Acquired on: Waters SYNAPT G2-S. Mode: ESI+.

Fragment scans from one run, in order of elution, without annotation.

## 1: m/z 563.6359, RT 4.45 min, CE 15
129.102: 66 / 130.064: 46 / 130.106: 14 / 155.079: 12 / 159.093: 21 / 167.081: 14 / 168.118: 19 / 199.021: 13 / 268.182: 17 / 283.177: 42 / 299.159: 16 / 301.686: 15 / 343.309: 13 / 348.201: 14 / 361.112: 14 / 384.224: 16 / 389.222: 38 / 389.229: 100 / 390.233: 17 / 407.147: 13 / 431.241: 13 / 501.124: 13

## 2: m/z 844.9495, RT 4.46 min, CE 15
250.108: 7 / 283.176: 16 / 383.210: 6 / 476.343: 6 / 540.287: 8 / 544.189: 12 / 601.174: 7 / 622.230: 7 / 631.637: 8 / 649.635: 6 / 683.315: 7 / 691.529: 7 / 741.062: 7 / 759.149: 11 / 765.677: 7 / 786.403: 14 / 792.780: 11 / 800.350: 7 / 806.616: 7 / 808.745: 8 / 836.426: 12 / 844.952: 100

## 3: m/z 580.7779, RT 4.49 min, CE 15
128.053: 38 / 130.068: 35 / 159.091: 100 / 161.076: 39 / 204.058: 39 / 209.091: 49 / 239.141: 38 / 247.106: 46 / 247.112: 68 / 248.115: 77 / 249.110: 47 / 255.100: 43 / 255.111: 49 / 289.921: 34 / 362.260: 40 / 395.113: 41 / 412.183: 38 / 418.909: 53 / 445.281: 37 / 537.172: 39 / 550.247: 49 / 565.675: 52

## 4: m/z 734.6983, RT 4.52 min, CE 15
193.107: 38 / 221.084: 43 / 252.105: 35 / 258.158: 36 / 312.052: 36 / 340.041: 44 / 386.062: 53 / 449.202: 50 / 454.267: 46 / 463.276: 41 / 568.273: 35 / 621.338: 73 / 656.257: 35 / 666.683: 37 / 688.703: 37 / 691.141: 41 / 698.680: 41 / 706.558: 38 / 710.760: 72 / 713.824: 65 / 725.391: 41 / 734.696: 100

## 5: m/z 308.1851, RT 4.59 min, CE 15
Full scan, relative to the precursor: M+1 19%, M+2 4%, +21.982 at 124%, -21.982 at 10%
115.053: 7 / 125.028: 12 / 137.061: 19 / 137.079: 7 / 158.933: 7 / 159.052: 8 / 163.068: 8 / 170.062: 8 / 180.865: 11 / 196.963: 8 / 209.873: 100 / 210.870: 9 / 210.885: 14 / 213.059: 8 / 227.879: 7 / 227.885: 30 / 245.893: 16 / 247.118: 8 / 250.903: 18 / 265.092: 7 / 267.054: 7 / 268.906: 7

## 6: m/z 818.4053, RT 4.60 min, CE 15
130.049: 52 / 130.108: 59 / 169.069: 56 / 182.107: 61 / 229.123: 55 / 310.798: 61 / 371.121: 69 / 380.444: 81 / 386.238: 54 / 410.236: 57 / 440.738: 78 / 464.555: 69 / 508.284: 56 / 543.370: 100 / 550.242: 69 / 599.181: 83 / 604.963: 94 / 612.253: 61 / 678.159: 63 / 692.328: 93 / 701.889: 89 / 777.365: 57

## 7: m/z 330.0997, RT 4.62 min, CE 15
105.071: 28 / 106.027: 22 / 126.872: 22 / 133.845: 25 / 182.094: 29 / 189.013: 22 / 209.045: 56 / 216.024: 27 / 220.271: 21 / 249.081: 26 / 250.836: 22 / 259.060: 26 / 261.043: 28 / 265.163: 23 / 271.060: 26 / 287.052: 22 / 287.059: 100 / 288.059: 69 / 289.059: 39 / 293.108: 24 / 295.068: 28 / 313.076: 21

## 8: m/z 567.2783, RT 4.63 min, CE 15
115.005: 5 / 152.108: 7 / 195.072: 5 / 220.166: 5 / 295.030: 5 / 299.681: 5 / 316.937: 8 / 330.141: 7 / 361.656: 6 / 373.043: 6 / 391.245: 100 / 392.249: 47 / 393.250: 6 / 398.269: 6 / 425.157: 8 / 478.735: 5 / 489.132: 6 / 511.048: 11 / 525.669: 7 / 530.740: 8 / 533.599: 6 / 567.270: 28

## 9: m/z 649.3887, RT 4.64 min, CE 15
101.073: 30 / 110.072: 30 / 112.113: 32 / 136.075: 55 / 169.132: 45 / 199.179: 62 / 220.098: 48 / 244.130: 43 / 247.109: 32 / 249.158: 100 / 261.164: 55 / 263.754: 36 / 277.157: 35 / 337.043: 42 / 399.195: 36 / 469.292: 53 / 474.182: 33 / 511.277: 50 / 531.717: 37 / 549.395: 62 / 571.527: 45 / 587.362: 39

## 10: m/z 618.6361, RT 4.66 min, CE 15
130.104: 44 / 277.152: 59 / 304.924: 49 / 316.174: 53 / 317.164: 51 / 358.199: 46 / 405.117: 57 / 442.114: 49 / 448.396: 79 / 456.249: 99 / 462.068: 53 / 479.328: 50 / 488.263: 100 / 491.589: 56 / 497.208: 50 / 531.797: 47 / 537.953: 84 / 546.675: 86 / 556.771: 90 / 562.526: 47 / 580.643: 93 / 608.794: 74

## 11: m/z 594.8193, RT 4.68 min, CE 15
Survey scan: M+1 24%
120.044: 38 / 166.049: 100 / 183.079: 42 / 200.107: 20 / 208.106: 24 / 292.121: 22 / 302.146: 20 / 319.172: 22 / 347.167: 27 / 396.184: 38 / 396.709: 21 / 447.233: 33 / 463.262: 21 / 489.278: 26 / 515.262: 24 / 520.282: 31 / 536.285: 23 / 564.278: 25 / 564.296: 22 / 578.296: 33 / 588.319: 21 / 594.814: 26

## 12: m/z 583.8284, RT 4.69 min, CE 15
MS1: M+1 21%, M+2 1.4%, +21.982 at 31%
120.045: 58 / 129.101: 47 / 154.099: 64 / 155.081: 66 / 167.081: 72 / 183.113: 78 / 186.087: 48 / 212.104: 97 / 226.083: 48 / 254.154: 43 / 297.151: 93 / 297.159: 53 / 325.148: 48 / 368.194: 69 / 378.377: 49 / 413.216: 50 / 453.243: 100 / 455.306: 44 / 507.253: 45 / 508.305: 55 / 524.287: 89 / 526.289: 49

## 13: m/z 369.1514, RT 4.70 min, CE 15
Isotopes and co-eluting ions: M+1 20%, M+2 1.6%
107.086: 38 / 109.982: 37 / 155.084: 72 / 161.028: 35 / 167.107: 32 / 177.009: 52 / 181.095: 38 / 184.033: 43 / 185.073: 46 / 193.120: 62 / 199.958: 40 / 203.096: 63 / 235.161: 41 / 255.936: 36 / 264.103: 41 / 269.099: 35 / 270.836: 50 / 289.109: 50 / 292.064: 97 / 292.201: 40 / 321.076: 61 / 369.151: 100

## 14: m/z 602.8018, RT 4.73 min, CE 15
348.141: 14 / 348.151: 8 / 365.663: 11 / 375.181: 10 / 388.671: 12 / 413.199: 9 / 429.194: 9 / 430.719: 12 / 431.221: 20 / 509.746: 11 / 510.288: 14 / 517.746: 16 / 520.758: 15 / 535.757: 12 / 553.262: 38 / 553.281: 10 / 553.778: 21 / 554.777: 12 / 556.279: 19 / 558.052: 12 / 585.786: 13 / 602.800: 100

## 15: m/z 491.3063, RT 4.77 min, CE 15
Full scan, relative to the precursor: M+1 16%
110.071: 19 / 112.089: 29 / 129.103: 26 / 157.107: 24 / 174.125: 14 / 183.147: 15 / 185.129: 14 / 215.138: 18 / 225.172: 100 / 253.166: 25 / 254.148: 19 / 267.170: 18 / 284.125: 15 / 309.924: 15 / 317.204: 23 / 366.251: 16 / 383.272: 21 / 416.208: 15 / 417.872: 18 / 452.337: 29 / 468.361: 65 / 469.380: 19

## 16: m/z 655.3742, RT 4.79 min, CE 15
129.101: 37 / 167.123: 15 / 215.138: 100 / 229.136: 12 / 328.228: 13 / 334.210: 12 / 370.152: 18 / 416.208: 12 / 476.653: 15 / 489.933: 22 / 520.550: 17 / 540.643: 22 / 546.307: 12 / 553.272: 15 / 575.234: 13 / 583.336: 21 / 583.996: 22 / 584.672: 19 / 589.316: 20 / 596.276: 14 / 616.345: 22 / 617.014: 29

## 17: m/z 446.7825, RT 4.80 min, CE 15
109.066: 49 / 129.078: 23 / 152.066: 23 / 175.007: 24 / 187.013: 28 / 195.080: 30 / 195.124: 30 / 237.091: 30 / 247.103: 30 / 249.754: 29 / 264.841: 23 / 265.100: 30 / 266.940: 35 / 275.060: 23 / 310.006: 26 / 336.149: 100 / 336.159: 29 / 337.158: 45 / 367.060: 25 / 382.036: 55 / 393.150: 34 / 400.228: 30

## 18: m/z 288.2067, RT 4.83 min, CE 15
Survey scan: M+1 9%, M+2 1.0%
105.070: 25 / 115.056: 27 / 144.101: 20 / 145.103: 20 / 147.080: 17 / 153.059: 32 / 159.047: 17 / 164.052: 50 / 169.101: 16 / 176.081: 26 / 181.099: 22 / 193.049: 100 / 203.072: 21 / 219.001: 21 / 227.106: 17 / 227.176: 17 / 227.884: 43 / 229.084: 19 / 245.116: 27 / 256.080: 31 / 271.063: 88 / 272.062: 30

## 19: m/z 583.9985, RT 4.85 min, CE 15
124.905: 83 / 130.049: 63 / 185.060: 65 / 193.107: 85 / 269.164: 81 / 299.106: 62 / 323.082: 69 / 396.231: 63 / 403.351: 63 / 424.003: 94 / 433.134: 77 / 441.192: 96 / 446.760: 63 / 449.246: 62 / 481.276: 73 / 498.793: 87 / 520.148: 69 / 534.521: 100 / 546.402: 94 / 547.639: 81 / 552.174: 65 / 584.002: 83

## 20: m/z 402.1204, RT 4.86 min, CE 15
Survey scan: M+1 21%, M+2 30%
101.025: 12 / 107.086: 10 / 118.075: 28 / 198.099: 10 / 206.120: 13 / 209.048: 18 / 210.087: 11 / 223.064: 12 / 224.103: 14 / 236.029: 24 / 236.983: 14 / 246.010: 11 / 248.108: 12 / 259.964: 11 / 269.049: 13 / 285.081: 13 / 287.058: 100 / 289.057: 38 / 293.204: 11 / 341.232: 10 / 352.920: 21 / 402.125: 17

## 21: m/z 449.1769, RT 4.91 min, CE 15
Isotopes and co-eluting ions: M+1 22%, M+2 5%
132.080: 1 / 151.023: 1 / 168.059: 1 / 185.043: 2 / 192.013: 2 / 194.968: 1 / 259.130: 1 / 282.985: 1 / 286.116: 3 / 287.124: 1 / 292.071: 1 / 311.071: 1 / 314.993: 1 / 324.126: 1 / 327.105: 1 / 328.089: 1 / 332.706: 1 / 355.858: 2 / 369.027: 2 / 377.332: 1 / 391.073: 1 / 449.177: 100

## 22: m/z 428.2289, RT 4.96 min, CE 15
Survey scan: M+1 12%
101.088: 7 / 110.074: 7 / 121.024: 5 / 124.975: 6 / 140.917: 6 / 178.087: 5 / 181.029: 6 / 205.148: 6 / 238.887: 5 / 255.088: 7 / 255.155: 4 / 256.787: 9 / 259.301: 11 / 272.965: 4 / 300.058: 4 / 309.120: 7 / 320.326: 4 / 323.777: 4 / 332.923: 5 / 350.870: 5 / 369.729: 4 / 428.229: 100

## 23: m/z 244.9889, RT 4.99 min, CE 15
107.050: 37 / 119.083: 57 / 119.088: 36 / 122.974: 46 / 131.087: 35 / 132.978: 37 / 141.020: 100 / 142.923: 44 / 144.056: 78 / 149.041: 66 / 165.024: 49 / 171.080: 59 / 176.965: 51 / 189.059: 34 / 189.086: 82 / 191.070: 71 / 199.069: 63 / 212.012: 51 / 216.985: 63 / 223.119: 46 / 230.155: 38 / 237.064: 62

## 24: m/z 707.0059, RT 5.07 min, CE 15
166.087: 100 / 221.097: 24 / 226.119: 33 / 241.079: 23 / 256.891: 23 / 275.184: 22 / 295.107: 28 / 348.164: 24 / 380.193: 51 / 381.200: 43 / 421.701: 25 / 468.726: 25 / 486.713: 26 / 498.061: 28 / 540.268: 29 / 556.226: 22 / 590.402: 23 / 592.761: 30 / 611.083: 26 / 623.301: 47 / 646.982: 46 / 657.852: 31

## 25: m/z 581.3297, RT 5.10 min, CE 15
129.102: 79 / 186.127: 21 / 199.185: 18 / 209.090: 30 / 209.103: 20 / 226.118: 48 / 226.129: 27 / 314.187: 30 / 369.151: 22 / 386.174: 50 / 386.181: 39 / 487.229: 19 / 498.945: 20 / 515.215: 23 / 537.961: 28 / 548.285: 32 / 556.788: 32 / 557.282: 22 / 575.661: 37 / 575.993: 34 / 581.327: 100 / 581.338: 85

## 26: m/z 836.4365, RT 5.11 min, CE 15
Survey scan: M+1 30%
136.077: 77 / 249.161: 99 / 316.116: 57 / 410.244: 47 / 440.230: 44 / 493.080: 35 / 547.243: 38 / 559.276: 43 / 565.506: 40 / 571.296: 38 / 592.748: 37 / 601.591: 38 / 613.690: 36 / 690.545: 63 / 696.622: 48 / 696.846: 89 / 703.097: 62 / 721.394: 37 / 732.827: 40 / 754.890: 44 / 774.932: 38 / 836.438: 100

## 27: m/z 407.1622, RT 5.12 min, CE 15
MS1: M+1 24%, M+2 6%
101.902: 33 / 131.050: 52 / 132.141: 39 / 164.988: 40 / 169.055: 29 / 175.007: 40 / 185.030: 32 / 185.133: 34 / 187.017: 32 / 193.035: 35 / 203.068: 29 / 209.062: 35 / 210.887: 37 / 224.018: 27 / 233.028: 100 / 255.032: 71 / 268.861: 36 / 310.187: 71 / 315.914: 69 / 319.681: 28 / 320.922: 39 / 369.971: 30

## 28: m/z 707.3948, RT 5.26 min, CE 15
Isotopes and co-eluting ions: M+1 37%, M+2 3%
116.083: 46 / 136.075: 100 / 243.136: 56 / 258.121: 64 / 289.054: 66 / 289.993: 47 / 332.096: 78 / 427.827: 45 / 444.228: 55 / 473.094: 46 / 513.306: 50 / 527.907: 50 / 528.068: 83 / 551.484: 76 / 562.957: 76 / 576.300: 55 / 596.799: 51 / 617.450: 49 / 640.050: 87 / 669.765: 74 / 681.756: 47 / 707.401: 59

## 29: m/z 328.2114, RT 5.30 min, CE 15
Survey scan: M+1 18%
107.053: 17 / 139.114: 16 / 144.099: 19 / 144.104: 19 / 167.110: 46 / 185.118: 24 / 194.026: 38 / 209.043: 17 / 209.873: 56 / 209.877: 25 / 209.885: 17 / 210.020: 20 / 210.027: 34 / 211.059: 25 / 227.885: 57 / 239.869: 17 / 247.048: 19 / 269.133: 28 / 286.107: 17 / 287.049: 19 / 287.056: 30 / 328.210: 100

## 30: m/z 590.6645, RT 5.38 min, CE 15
121.085: 58 / 181.103: 55 / 209.100: 49 / 231.098: 49 / 253.304: 52 / 346.101: 55 / 360.816: 61 / 383.982: 76 / 398.169: 51 / 424.767: 70 / 440.499: 89 / 473.146: 61 / 476.803: 90 / 480.931: 58 / 493.182: 52 / 499.135: 51 / 517.794: 52 / 548.780: 52 / 563.533: 62 / 563.585: 55 / 587.980: 62 / 590.671: 100

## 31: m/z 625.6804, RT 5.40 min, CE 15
104.055: 38 / 120.082: 65 / 232.100: 45 / 243.105: 45 / 263.156: 41 / 269.130: 41 / 296.184: 47 / 314.323: 44 / 338.123: 40 / 367.799: 85 / 369.965: 41 / 395.046: 45 / 456.714: 40 / 489.725: 49 / 494.114: 41 / 497.268: 57 / 519.236: 60 / 530.241: 48 / 535.964: 77 / 553.641: 100 / 575.223: 48 / 595.556: 43

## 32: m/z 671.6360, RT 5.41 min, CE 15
115.088: 75 / 187.146: 100 / 216.100: 60 / 225.103: 61 / 233.145: 59 / 235.022: 85 / 310.021: 69 / 324.193: 80 / 328.114: 61 / 358.033: 78 / 388.195: 67 / 491.877: 60 / 496.258: 68 / 577.250: 71 / 622.273: 83 / 628.277: 85 / 628.617: 91 / 634.775: 78 / 646.952: 75 / 659.716: 72 / 660.299: 84 / 666.647: 64

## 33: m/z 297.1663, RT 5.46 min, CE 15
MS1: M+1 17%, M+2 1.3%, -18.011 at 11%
105.070: 66 / 109.091: 64 / 121.975: 53 / 132.900: 47 / 133.068: 100 / 135.009: 49 / 144.879: 44 / 158.926: 63 / 168.080: 61 / 192.056: 54 / 195.041: 49 / 201.085: 63 / 208.987: 49 / 210.062: 46 / 212.083: 58 / 214.917: 68 / 226.110: 49 / 243.102: 58 / 243.171: 46 / 245.018: 71 / 253.097: 54 / 273.099: 51

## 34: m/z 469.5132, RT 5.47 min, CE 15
119.046: 24 / 120.081: 38 / 148.926: 30 / 166.006: 26 / 167.152: 29 / 176.045: 25 / 178.948: 30 / 205.099: 26 / 228.053: 33 / 270.951: 49 / 275.167: 27 / 297.110: 32 / 301.033: 29 / 314.143: 32 / 326.182: 27 / 344.197: 66 / 379.865: 30 / 382.184: 37 / 430.015: 33 / 442.223: 32 / 442.740: 41 / 456.492: 100

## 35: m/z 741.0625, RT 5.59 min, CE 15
187.109: 100 / 264.185: 27 / 312.292: 51 / 315.127: 26 / 540.813: 26 / 544.646: 30 / 583.770: 32 / 590.623: 28 / 597.979: 27 / 598.306: 38 / 603.330: 32 / 603.643: 30 / 604.652: 38 / 632.339: 65 / 641.671: 33 / 658.606: 33 / 686.659: 29 / 706.077: 26 / 735.599: 30 / 735.909: 28 / 739.370: 49 / 741.070: 34

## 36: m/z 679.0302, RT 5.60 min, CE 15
195.080: 46 / 200.070: 58 / 209.092: 46 / 224.257: 63 / 294.149: 80 / 352.113: 69 / 357.016: 100 / 390.200: 46 / 473.092: 55 / 541.303: 52 / 561.275: 54 / 566.435: 61 / 608.870: 65 / 619.072: 52 / 621.356: 47 / 626.914: 70 / 629.327: 92 / 630.522: 46 / 638.093: 82 / 646.191: 52 / 654.247: 47 / 666.375: 51

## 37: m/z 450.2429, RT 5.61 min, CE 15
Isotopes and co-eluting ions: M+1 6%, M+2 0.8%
110.070: 56 / 120.081: 26 / 155.078: 30 / 159.089: 34 / 199.898: 28 / 214.180: 41 / 224.172: 35 / 238.077: 26 / 275.160: 100 / 277.178: 43 / 312.856: 70 / 351.856: 24 / 352.896: 27 / 370.216: 36 / 371.142: 24 / 372.112: 30 / 373.190: 29 / 377.195: 33 / 381.110: 75 / 400.088: 30 / 402.494: 31 / 418.083: 27

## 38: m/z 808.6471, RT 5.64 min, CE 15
110.073: 62 / 119.049: 50 / 195.083: 42 / 201.125: 53 / 203.105: 45 / 336.212: 46 / 350.129: 52 / 437.248: 50 / 438.052: 42 / 443.243: 62 / 554.312: 39 / 582.929: 45 / 689.047: 50 / 712.410: 73 / 729.591: 54 / 745.859: 100 / 761.798: 42 / 772.022: 79 / 784.435: 47 / 789.859: 55 / 804.129: 53 / 808.642: 68

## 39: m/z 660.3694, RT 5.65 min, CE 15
101.069: 42 / 101.073: 50 / 130.065: 41 / 143.120: 37 / 171.114: 85 / 215.140: 100 / 252.896: 37 / 284.104: 40 / 299.171: 47 / 348.149: 30 / 362.205: 35 / 378.172: 29 / 531.246: 29 / 551.892: 30 / 563.503: 33 / 580.228: 47 / 591.593: 49 / 605.909: 33 / 619.547: 31 / 628.602: 32 / 648.267: 48 / 660.375: 50

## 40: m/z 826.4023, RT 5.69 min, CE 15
130.052: 54 / 155.117: 73 / 201.127: 49 / 328.152: 73 / 424.363: 54 / 609.569: 55 / 620.281: 49 / 621.340: 50 / 649.247: 66 / 663.181: 50 / 691.408: 100 / 696.968: 62 / 765.578: 49 / 771.612: 75 / 773.886: 50 / 789.556: 63 / 793.756: 50 / 796.414: 60 / 804.105: 83 / 815.699: 50 / 820.676: 59 / 822.237: 50

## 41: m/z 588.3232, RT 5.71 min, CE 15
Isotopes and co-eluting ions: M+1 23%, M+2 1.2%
103.055: 5 / 120.081: 100 / 121.084: 11 / 169.098: 5 / 181.061: 6 / 186.125: 6 / 226.082: 9 / 233.164: 34 / 234.167: 4 / 244.092: 6 / 253.164: 4 / 261.160: 5 / 280.130: 6 / 344.157: 3 / 368.193: 5 / 443.222: 4 / 460.251: 16 / 494.265: 5 / 515.785: 4 / 573.333: 28 / 574.336: 10 / 588.322: 7

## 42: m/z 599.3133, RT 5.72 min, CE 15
120.081: 11 / 168.990: 4 / 235.772: 3 / 240.134: 4 / 333.277: 4 / 393.839: 4 / 425.202: 3 / 453.298: 3 / 469.256: 4 / 482.572: 4 / 503.760: 3 / 505.263: 5 / 505.756: 6 / 514.262: 8 / 525.214: 3 / 549.773: 3 / 549.782: 10 / 550.281: 6 / 550.780: 4 / 597.061: 4 / 597.297: 4 / 599.313: 100

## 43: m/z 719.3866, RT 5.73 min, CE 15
120.082: 88 / 129.102: 71 / 132.080: 49 / 286.174: 47 / 315.117: 54 / 367.701: 36 / 471.268: 62 / 473.766: 100 / 474.268: 98 / 547.307: 33 / 550.294: 35 / 563.213: 36 / 585.545: 43 / 614.615: 38 / 675.704: 54 / 690.322: 45 / 696.386: 55 / 712.337: 51 / 712.605: 43 / 714.152: 35 / 714.390: 45 / 715.659: 52

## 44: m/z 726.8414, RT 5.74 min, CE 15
129.103: 67 / 159.092: 59 / 226.121: 30 / 277.150: 30 / 314.109: 42 / 510.272: 25 / 564.779: 29 / 572.311: 35 / 636.857: 42 / 644.923: 36 / 655.779: 36 / 665.565: 38 / 678.738: 36 / 687.364: 34 / 696.875: 33 / 699.151: 26 / 699.895: 100 / 706.390: 34 / 722.089: 30 / 724.944: 37 / 726.835: 45 / 726.851: 78

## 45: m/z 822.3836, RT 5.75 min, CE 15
136.079: 98 / 215.138: 53 / 437.246: 65 / 596.935: 50 / 625.819: 50 / 657.874: 62 / 659.090: 53 / 662.323: 82 / 666.002: 47 / 679.146: 50 / 690.881: 54 / 701.790: 50 / 739.147: 74 / 742.352: 92 / 747.931: 55 / 750.188: 88 / 754.093: 49 / 755.575: 50 / 774.719: 100 / 805.397: 47 / 818.420: 74 / 819.823: 82

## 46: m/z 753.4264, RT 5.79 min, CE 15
115.087: 21 / 120.081: 35 / 129.103: 56 / 136.077: 47 / 297.193: 25 / 511.263: 41 / 575.339: 22 / 633.894: 25 / 641.289: 21 / 654.315: 27 / 654.328: 31 / 674.425: 21 / 680.318: 25 / 693.366: 20 / 705.613: 25 / 723.857: 22 / 726.499: 24 / 734.525: 21 / 738.951: 25 / 746.725: 25 / 750.159: 42 / 753.426: 100

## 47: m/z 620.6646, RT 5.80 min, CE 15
119.049: 43 / 120.082: 50 / 129.103: 45 / 182.092: 53 / 198.122: 70 / 215.138: 52 / 285.114: 45 / 351.158: 64 / 357.227: 45 / 369.170: 74 / 436.910: 81 / 486.217: 59 / 504.757: 45 / 518.613: 53 / 573.915: 63 / 593.302: 84 / 608.257: 49 / 611.988: 51 / 616.875: 61 / 617.874: 57 / 617.988: 100 / 618.553: 71

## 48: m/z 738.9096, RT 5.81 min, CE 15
110.073: 18 / 120.081: 19 / 129.103: 17 / 439.221: 20 / 493.216: 21 / 631.008: 21 / 656.358: 25 / 665.949: 20 / 684.629: 24 / 685.640: 29 / 687.345: 18 / 693.603: 22 / 719.341: 32 / 722.420: 17 / 723.380: 22 / 733.390: 21 / 733.548: 22 / 734.926: 16 / 735.408: 23 / 736.541: 18 / 736.861: 18 / 738.910: 100

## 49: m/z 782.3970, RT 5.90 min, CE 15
120.082: 90 / 129.102: 71 / 582.310: 63 / 606.038: 47 / 644.864: 48 / 656.842: 59 / 661.337: 100 / 664.947: 47 / 665.226: 66 / 680.386: 60 / 681.354: 66 / 695.849: 66 / 696.005: 62 / 701.353: 55 / 714.340: 51 / 728.202: 65 / 735.880: 66 / 754.035: 49 / 755.352: 59 / 759.701: 54 / 779.821: 55 / 780.086: 96

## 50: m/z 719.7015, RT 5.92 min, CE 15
110.071: 48 / 129.102: 35 / 136.075: 17 / 211.825: 13 / 247.108: 15 / 277.282: 14 / 519.268: 14 / 561.805: 13 / 575.802: 15 / 630.336: 15 / 630.664: 18 / 631.001: 16 / 637.118: 13 / 644.113: 15 / 681.300: 16 / 682.360: 13 / 683.363: 16 / 685.016: 14 / 694.132: 19 / 714.365: 18 / 714.691: 19 / 719.703: 100

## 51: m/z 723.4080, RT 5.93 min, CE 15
129.103: 59 / 187.145: 58 / 212.101: 93 / 229.167: 65 / 466.244: 46 / 528.579: 49 / 543.732: 45 / 601.318: 54 / 622.390: 55 / 625.330: 95 / 644.121: 100 / 646.937: 54 / 654.208: 47 / 659.068: 50 / 687.368: 82 / 694.143: 56 / 696.152: 77 / 698.815: 58 / 704.853: 52 / 712.733: 62 / 713.735: 51 / 715.466: 52

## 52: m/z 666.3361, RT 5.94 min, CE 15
110.073: 72 / 129.101: 75 / 136.075: 96 / 177.094: 52 / 283.066: 65 / 284.101: 55 / 337.128: 63 / 365.214: 57 / 433.191: 53 / 483.679: 73 / 538.787: 63 / 598.242: 79 / 601.305: 56 / 603.603: 59 / 629.677: 66 / 632.268: 59 / 632.387: 55 / 645.739: 56 / 657.705: 94 / 658.341: 100 / 662.683: 86 / 666.340: 72

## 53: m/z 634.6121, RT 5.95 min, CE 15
114.067: 29 / 120.079: 31 / 127.089: 33 / 129.102: 66 / 159.092: 50 / 253.095: 29 / 262.131: 30 / 289.046: 61 / 289.054: 100 / 290.056: 38 / 312.151: 29 / 330.080: 29 / 458.151: 27 / 470.726: 35 / 473.174: 34 / 503.424: 32 / 572.742: 33 / 593.883: 42 / 614.521: 29 / 615.320: 35 / 619.721: 31 / 621.330: 34

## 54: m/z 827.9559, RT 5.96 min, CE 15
120.081: 13 / 173.129: 7 / 217.133: 8 / 227.102: 6 / 245.129: 7 / 423.221: 5 / 473.273: 6 / 716.820: 5 / 773.423: 7 / 784.022: 5 / 787.417: 7 / 787.432: 26 / 787.630: 100 / 787.826: 80 / 788.023: 75 / 788.221: 36 / 788.240: 25 / 788.430: 36 / 788.624: 9 / 788.824: 14 / 788.839: 7 / 812.683: 6

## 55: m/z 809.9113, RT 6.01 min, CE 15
162.101: 51 / 209.092: 60 / 319.177: 51 / 338.053: 59 / 361.151: 89 / 442.740: 56 / 484.196: 61 / 532.606: 54 / 549.213: 62 / 576.292: 62 / 609.915: 54 / 625.843: 66 / 651.267: 81 / 680.712: 60 / 683.326: 74 / 697.199: 100 / 741.232: 56 / 745.303: 56 / 763.408: 70 / 763.625: 53 / 773.425: 84 / 806.760: 74

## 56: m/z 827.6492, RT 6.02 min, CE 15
120.081: 18 / 128.106: 13 / 129.102: 28 / 173.130: 16 / 217.080: 14 / 233.166: 13 / 292.129: 14 / 699.370: 13 / 753.773: 18 / 784.236: 15 / 785.130: 13 / 787.423: 18 / 787.634: 59 / 787.829: 100 / 787.894: 17 / 788.031: 68 / 788.230: 29 / 788.422: 31 / 788.636: 22 / 797.424: 14 / 798.228: 18 / 827.650: 14

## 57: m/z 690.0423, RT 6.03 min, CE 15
120.083: 56 / 155.080: 48 / 173.131: 77 / 183.149: 52 / 229.152: 50 / 326.172: 53 / 344.193: 50 / 400.140: 45 / 442.267: 52 / 514.271: 100 / 524.793: 54 / 552.103: 44 / 568.226: 42 / 587.658: 50 / 619.331: 44 / 620.338: 52 / 630.352: 44 / 639.012: 43 / 663.359: 47 / 678.322: 49 / 681.699: 67 / 684.343: 42

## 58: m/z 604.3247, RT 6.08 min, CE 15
124.088: 32 / 163.115: 30 / 180.102: 49 / 199.020: 37 / 263.104: 44 / 280.170: 33 / 303.168: 29 / 317.125: 26 / 342.177: 29 / 387.213: 95 / 411.249: 65 / 429.256: 38 / 429.268: 55 / 430.286: 27 / 484.161: 28 / 522.219: 30 / 555.618: 28 / 563.245: 100 / 563.253: 37 / 564.249: 30 / 565.164: 28 / 565.251: 30

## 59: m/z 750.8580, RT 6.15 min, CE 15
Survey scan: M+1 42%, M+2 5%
120.084: 70 / 181.061: 53 / 198.129: 50 / 288.198: 48 / 417.244: 68 / 564.305: 48 / 564.314: 100 / 667.940: 51 / 671.821: 49 / 677.393: 65 / 678.406: 56 / 685.290: 64 / 693.741: 49 / 699.395: 100 / 700.668: 53 / 721.000: 50 / 737.680: 48 / 738.831: 64 / 742.350: 54 / 748.198: 79 / 750.849: 91 / 750.864: 72

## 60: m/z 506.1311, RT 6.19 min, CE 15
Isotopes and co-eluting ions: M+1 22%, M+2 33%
120.080: 100 / 235.052: 76 / 247.043: 64 / 260.128: 64 / 279.084: 47 / 295.105: 45 / 297.143: 73 / 331.218: 97 / 332.097: 53 / 333.243: 47 / 352.129: 58 / 366.127: 73 / 374.234: 68 / 388.146: 46 / 399.136: 43 / 426.144: 61 / 444.957: 47 / 467.261: 49 / 470.530: 60 / 490.544: 44 / 502.559: 60 / 506.133: 43

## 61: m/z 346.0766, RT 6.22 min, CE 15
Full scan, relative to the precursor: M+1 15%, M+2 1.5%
152.009: 5 / 153.057: 4 / 167.018: 6 / 181.052: 3 / 209.047: 52 / 210.051: 19 / 238.073: 9 / 239.078: 5 / 245.020: 6 / 246.013: 23 / 263.038: 12 / 273.040: 4 / 274.044: 16 / 275.039: 82 / 276.043: 14 / 288.063: 7 / 289.055: 21 / 302.041: 21 / 303.034: 100 / 304.038: 21 / 318.083: 5 / 346.076: 19

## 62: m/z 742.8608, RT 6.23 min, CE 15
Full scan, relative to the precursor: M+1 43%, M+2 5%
120.082: 43 / 207.114: 44 / 229.065: 20 / 246.088: 25 / 259.092: 28 / 275.061: 18 / 333.123: 21 / 334.175: 25 / 439.737: 100 / 451.234: 35 / 564.318: 37 / 565.332: 18 / 570.603: 27 / 581.778: 18 / 676.022: 26 / 676.157: 25 / 677.397: 27 / 692.653: 34 / 721.626: 20 / 723.536: 21 / 739.520: 23 / 742.871: 48

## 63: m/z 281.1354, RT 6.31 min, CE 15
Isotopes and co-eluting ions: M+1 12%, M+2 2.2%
117.060: 44 / 117.071: 65 / 119.087: 44 / 128.061: 100 / 129.069: 65 / 130.050: 46 / 130.067: 65 / 141.067: 43 / 143.087: 49 / 145.076: 66 / 145.101: 56 / 155.086: 89 / 156.078: 46 / 167.038: 69 / 167.082: 49 / 169.101: 64 / 181.106: 47 / 196.123: 49 / 199.145: 50 / 213.156: 52 / 227.104: 44 / 253.196: 58
